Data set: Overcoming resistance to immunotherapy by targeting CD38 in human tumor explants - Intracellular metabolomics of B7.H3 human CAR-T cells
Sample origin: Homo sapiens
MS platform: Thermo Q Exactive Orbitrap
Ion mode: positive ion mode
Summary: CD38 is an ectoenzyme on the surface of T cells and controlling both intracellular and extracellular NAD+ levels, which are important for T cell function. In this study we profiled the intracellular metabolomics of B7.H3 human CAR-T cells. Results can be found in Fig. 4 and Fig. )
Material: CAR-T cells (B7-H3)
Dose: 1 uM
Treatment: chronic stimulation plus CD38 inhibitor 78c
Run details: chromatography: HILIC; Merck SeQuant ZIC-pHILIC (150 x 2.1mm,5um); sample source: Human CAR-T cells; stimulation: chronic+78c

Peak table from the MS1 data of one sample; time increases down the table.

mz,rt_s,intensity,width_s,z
149.058,307,2.7e5,58,-
459.159,307,2.7e5,58,-
174.149,307,2.6e5,55,-
347.078,307,2.5e5,56,-
416.213,307,2.5e5,22,-
156.113,307,2.5e5,15,-
273.119,308,9.2e5,19,-
199.072,308,7.7e5,17,-
158.081,308,3.0e5,24,-
187.099,308,2.7e5,10,-
226.069,310,8.6e5,15,-
112.084,310,6.1e5,15,-
148.066,310,2.9e5,28,-
168.085,310,2.8e5,19,-
123.055,311,1.2e6,27,-
437.081,311,7.2e5,40,-
202.095,311,6.5e5,19,-
251.038,311,4.3e5,60,-
158.111,311,4.1e5,8,-
416.102,311,3.9e5,41,-
331.131,311,3.6e5,12,-
185.083,311,3.1e5,12,-
166.050,311,2.8e5,22,-
206.066,311,2.6e5,114,-
252.034,312,1.8e6,60,-
395.093,312,3.8e5,16,-
103.039,312,3.2e5,27,-
123.081,313,1.7e6,16,-
294.155,313,1.0e6,42,1
314.088,313,5.3e5,10,-
98.097,313,3.1e5,13,-
303.099,313,2.7e5,57,-
203.103,314,1.6e6,24,-
285.072,315,3.4e5,37,-
185.085,315,2.7e5,13,-
313.092,315,2.7e5,9,-
138.055,317,8.2e5,31,-
159.028,317,7.4e5,14,-
248.094,317,5.3e5,13,-
185.084,317,3.6e5,19,-
253.080,317,2.5e5,34,-
102.055,318,2.1e6,35,-
415.099,318,1.8e6,43,-
247.092,318,1.6e6,20,-
173.084,318,1.1e6,6,-
234.097,318,9.2e5,58,-
262.165,318,8.9e5,26,-
124.039,318,8.4e5,16,-
184.061,318,4.8e5,35,-
148.054,318,4.7e5,17,-
208.119,318,3.5e5,5,-
87.055,318,3.4e5,35,-
85.028,318,2.4e5,10,-
273.125,319,1.1e6,10,-
174.057,319,4.7e5,53,-
272.129,319,3.8e5,7,-
228.134,319,3.7e5,16,-
244.082,319,3.5e5,30,-
386.192,319,2.9e5,24,-
224.053,320,7.7e5,15,-
282.118,320,5.9e5,30,-
308.117,320,5.8e5,65,2
266.104,320,3.3e5,8,-
138.074,321,7.4e5,19,-
251.070,321,6.4e5,15,-
160.061,321,5.2e5,29,-
174.089,322,1.4e6,15,-
89.071,322,6.1e5,28,-
134.081,322,2.4e5,20,-
101.071,324,2.3e6,6,-
97.076,324,1.9e6,6,-
85.076,324,9.0e5,6,-
102.066,324,8.7e5,8,-
329.115,324,5.9e5,12,-
212.103,324,4.9e5,23,-
173.118,324,2.5e5,14,-
304.084,325,1.1e6,13,-
108.068,325,7.3e5,15,-
456.155,325,5.4e5,37,-
199.089,325,3.6e5,17,-
173.153,325,3.2e5,15,-
165.114,326,2.4e6,5,-
150.103,326,2.4e6,5,-
127.087,326,2.4e6,6,-
220.119,326,2.4e6,6,-
129.105,326,2.3e6,5,-
128.082,326,2.3e6,5,-
165.077,326,2.2e6,5,-
144.113,326,2.2e6,5,-
232.119,326,2.1e6,5,-
209.103,326,2.1e6,8,-
115.087,326,2.1e6,6,-
184.108,326,2.0e6,5,-
197.104,326,2.0e6,5,-
177.114,326,2.0e6,5,-
114.066,326,2.0e6,5,-
191.093,326,2.0e6,5,-
182.093,326,1.9e6,5,-
217.120,326,1.9e6,8,-
111.092,326,1.9e6,5,-
202.109,326,1.9e6,5,-
178.109,326,1.9e6,6,-
153.077,326,1.8e6,5,-
205.109,326,1.8e6,5,-
141.077,326,1.8e6,5,-
164.093,326,1.8e6,5,-
195.088,326,1.7e6,5,-
117.066,326,1.7e6,5,-
148.087,326,1.7e6,5,-
168.077,326,1.7e6,5,-
125.082,326,1.6e6,5,-
218.104,326,1.5e6,5,-
176.092,326,1.5e6,14,-
183.124,326,1.5e6,7,-
183.088,326,1.5e6,8,-
153.114,326,1.5e6,8,-
195.124,326,1.5e6,5,-
161.082,326,1.4e6,5,-
164.082,326,1.4e6,5,-
234.135,326,1.4e6,6,-
142.061,326,1.4e6,8,-
145.097,326,1.4e6,6,-
142.098,326,1.4e6,6,-
178.098,326,1.4e6,6,-
131.082,326,1.4e6,7,-
259.130,326,1.4e6,10,-
180.113,326,1.3e6,7,-
139.087,326,1.3e6,5,-
192.124,326,1.2e6,10,-
189.114,326,1.2e6,8,-
221.104,326,1.2e6,6,-
196.108,326,1.2e6,44,-
250.130,326,1.2e6,9,-
188.093,326,1.1e6,6,-
246.135,326,1.1e6,5,-
109.076,326,1.1e6,14,-
216.124,326,1.1e6,6,-
322.094,326,1.0e6,9,-
130.098,326,1.0e6,6,-
263.125,326,1.0e6,6,-
185.103,326,9.9e5,3,-
134.071,326,9.9e5,6,-
157.097,326,9.7e5,5,-
158.093,326,9.6e5,7,-
219.124,326,9.5e5,7,-
192.088,326,9.4e5,5,-
225.135,326,9.3e5,5,-
251.125,326,9.2e5,5,-
194.093,326,9.2e5,20,-
222.098,326,9.1e5,6,-
244.119,326,9.0e5,5,-
229.120,326,8.9e5,6,-
150.066,326,8.8e5,5,-
177.077,326,8.8e5,6,-
243.098,326,8.5e5,10,-
186.088,326,8.5e5,5,-
200.103,326,8.4e5,5,-
217.082,326,8.4e5,6,-
113.082,326,8.3e5,8,-
180.077,326,8.2e5,6,-
173.082,326,8.2e5,8,-
187.098,326,8.2e5,6,-
276.145,326,8.1e5,5,-
232.093,326,8.0e5,9,-
156.113,326,8.0e5,5,-
219.099,326,7.8e5,6,-
117.085,326,7.8e5,6,-
227.103,326,7.3e5,8,-
230.104,326,7.3e5,5,-
302.135,326,7.2e5,23,-
173.102,326,7.2e5,15,-
162.103,326,7.1e5,8,-
289.140,326,7.1e5,5,-
214.109,326,7.0e5,7,-
221.114,326,7.0e5,8,-
257.114,326,6.9e5,7,-
241.119,326,6.9e5,7,-
135.067,326,6.8e5,5,-
256.130,326,6.7e5,6,-
108.056,326,6.5e5,7,-
198.124,326,6.3e5,5,-
203.093,326,6.3e5,8,-
239.066,326,6.3e5,26,-
208.108,326,6.3e5,5,-
248.151,326,6.2e5,5,-
141.102,326,6.1e5,9,-
121.076,326,6.1e5,9,-
230.140,326,5.7e5,5,-
290.135,326,5.7e5,3,-
249.135,326,5.6e5,6,-
228.124,326,5.5e5,9,-
219.135,326,5.4e5,7,-
270.109,326,5.4e5,8,-
221.140,326,5.3e5,6,-
314.135,326,5.3e5,65,-
240.098,326,5.2e5,20,-
231.124,326,5.1e5,7,-
252.109,326,5.1e5,9,-
192.113,326,5.0e5,7,-
107.060,326,4.8e5,15,-
166.071,326,4.8e5,37,-
201.114,326,4.8e5,7,-
224.103,326,4.8e5,6,-
284.124,326,4.7e5,8,-
264.108,326,4.7e5,8,-
273.108,326,4.4e5,35,-
245.150,326,4.3e5,6,-
170.129,326,4.2e5,12,-
125.107,326,4.0e5,20,-
206.093,326,3.9e5,6,-
117.102,326,3.4e5,19,-
153.102,326,3.4e5,13,-
200.093,326,3.4e5,12,-
266.114,326,3.2e5,7,-
303.087,326,3.1e5,10,-
408.057,327,2.8e5,12,-
131.163,328,5.7e5,47,-
139.113,328,5.5e5,14,-
139.124,328,3.8e5,17,-
87.044,328,2.8e5,17,-
209.092,328,2.7e5,19,-
426.068,328,2.4e5,10,-
427.168,329,1.0e6,17,1
420.150,329,6.6e5,14,-
139.125,329,5.8e5,16,-
141.123,329,3.4e5,16,-
321.082,331,6.1e5,29,-
91.107,331,5.5e5,15,-
323.087,331,2.4e5,48,-
86.060,333,1.3e6,34,-
168.069,333,8.5e5,49,-
180.146,333,7.7e5,17,-
129.105,333,5.1e5,8,-
173.129,333,4.5e5,16,-
251.135,333,2.9e5,14,-
132.098,333,2.7e5,10,-
134.106,333,2.4e5,12,-
281.134,334,6.7e5,44,-
198.113,334,3.6e5,62,-
153.066,335,1.6e6,28,1
159.077,335,7.4e5,16,-
115.123,335,4.3e5,66,-
207.182,335,2.5e5,15,-
212.199,336,4.7e5,15,-
205.181,336,3.2e5,15,-
132.066,336,3.2e5,42,-
190.051,336,3.2e5,51,-
200.165,336,3.0e5,50,-
227.087,338,7.9e5,15,-
144.066,339,6.2e5,17,-
307.114,339,5.2e5,21,-
328.103,339,3.1e5,28,-
137.082,340,1.5e6,5,-
156.077,340,7.7e5,5,-
181.109,340,4.8e5,6,-
233.114,340,2.4e5,12,-
98.071,341,2.1e6,5,-
101.071,341,2.1e6,5,-
97.076,341,1.5e6,5,-
102.066,341,6.6e5,5,-
123.067,341,6.3e5,6,-
155.093,341,6.3e5,3,-
85.076,341,6.1e5,6,-
204.113,341,5.7e5,9,-
204.132,341,5.4e5,15,-
190.098,341,5.1e5,37,-
117.066,341,4.4e5,6,-
261.121,341,4.4e5,62,-
129.105,341,3.8e5,7,-
188.056,341,2.4e5,14,-
212.103,342,4.3e5,30,-
103.087,342,2.8e5,16,-
338.146,342,2.5e5,27,-
285.108,343,9.2e5,21,1
230.066,343,4.8e5,40,-
164.056,343,3.4e5,13,-
271.092,343,2.6e5,30,-
163.072,344,1.4e6,18,-
286.140,344,6.1e5,25,-
145.061,344,4.4e5,20,-
315.119,344,4.3e5,58,-
148.056,344,2.7e5,7,-
134.118,346,3.8e5,25,-
148.055,346,3.3e5,43,-
137.082,347,1.7e6,5,-
275.124,347,8.4e5,19,-
168.113,347,5.2e5,5,-
85.028,347,4.9e5,18,-
205.121,347,3.7e5,15,-
147.077,347,2.8e5,26,-
217.118,348,1.7e6,15,-
163.080,348,3.2e5,22,-
162.113,349,1.2e6,23,-
145.050,349,3.2e5,25,-
148.067,349,2.4e5,11,-
112.051,350,1.8e6,14,-
164.067,350,2.4e5,38,-
127.062,352,1.3e6,14,-
320.109,352,4.0e5,12,-
215.066,353,1.9e6,50,-
276.119,353,3.5e5,12,-
130.086,353,3.3e5,16,-
185.045,353,3.2e5,30,-
324.092,353,3.2e5,41,-
158.045,354,1.7e6,15,1
211.012,354,3.7e5,13,-
155.045,354,3.1e5,19,-
276.196,354,2.6e5,140,-
98.071,355,1.9e6,5,-
137.082,355,1.7e6,5,-
304.150,355,1.4e6,14,1
151.098,355,1.2e6,5,-
101.071,355,1.1e6,5,-
190.082,355,9.1e5,14,-
97.076,355,8.2e5,5,-
156.077,355,7.4e5,5,-
118.081,355,7.4e5,14,-
167.093,355,7.3e5,5,-
126.103,355,6.8e5,5,-
193.109,355,6.8e5,5,-
117.066,355,6.7e5,6,-
123.067,355,6.6e5,5,-
165.077,355,5.7e5,5,-
128.082,355,5.5e5,5,-
175.098,355,5.1e5,5,-
168.113,355,4.6e5,7,-
145.097,355,4.6e5,5,-
232.119,355,4.4e5,6,-
142.061,355,4.3e5,8,-
139.115,355,4.2e5,19,-
202.109,355,3.7e5,6,-
195.124,355,3.3e5,15,-
127.073,356,1.4e6,13,-
123.040,356,3.5e5,85,-
106.086,356,3.5e5,15,-
234.918,356,3.3e5,15,-
128.954,357,2.0e6,86,-
116.071,357,4.2e5,28,-
236.064,357,3.4e5,14,-
339.130,357,2.9e5,33,-
218.085,357,2.7e5,15,-
269.088,359,7.8e5,14,-
195.077,359,6.6e5,27,-
138.122,359,4.1e5,16,-
278.087,359,3.0e5,21,-
74.087,359,2.7e5,20,-
180.146,360,6.3e5,16,-
118.052,360,3.1e5,11,-
260.124,360,2.9e5,44,-
232.101,361,1.8e6,18,1
203.055,361,1.7e6,32,1
291.070,361,7.6e5,19,-
87.100,361,6.0e5,16,-
377.251,361,5.9e5,16,-
139.125,361,5.9e5,16,-
185.165,361,5.5e5,25,-
91.107,361,4.9e5,18,-
178.071,361,3.8e5,44,-
139.127,361,2.7e5,14,-
140.126,361,2.4e5,9,-
140.068,362,9.6e5,21,-
214.180,362,2.8e5,20,-
182.191,363,3.4e5,26,-
370.234,363,3.2e5,20,-
137.082,366,1.9e6,5,-
151.098,366,9.8e5,8,-
110.072,366,9.7e5,5,-
179.093,366,9.1e5,5,-
154.098,366,8.3e5,5,-
136.087,366,7.8e5,5,-
193.109,366,7.0e5,8,-
149.082,366,6.8e5,5,-
170.093,366,6.6e5,5,-
181.109,366,6.0e5,11,-
155.093,366,6.0e5,7,-
168.113,366,5.1e5,6,-
123.067,366,5.0e5,6,-
176.092,366,4.6e5,13,-
202.109,366,4.3e5,5,-
259.093,366,4.0e5,37,-
165.077,366,3.4e5,4,-
118.053,366,3.0e5,7,-
118.093,366,2.9e5,13,-
150.103,366,2.9e5,5,-
212.199,366,2.8e5,13,-
180.077,366,2.5e5,13,-
150.116,366,2.4e5,32,-
119.084,367,3.9e5,8,-
245.066,368,6.0e5,75,-
277.103,369,1.9e6,16,1
228.098,369,9.8e5,16,-
251.103,369,2.5e5,28,-
90.066,370,1.4e6,14,-
248.149,370,9.0e5,16,-
331.114,370,6.8e5,15,-
278.114,370,4.0e5,19,-
156.051,370,3.8e5,13,-
102.066,370,2.7e5,20,-
171.028,373,6.5e5,13,-
233.113,373,3.4e5,25,-
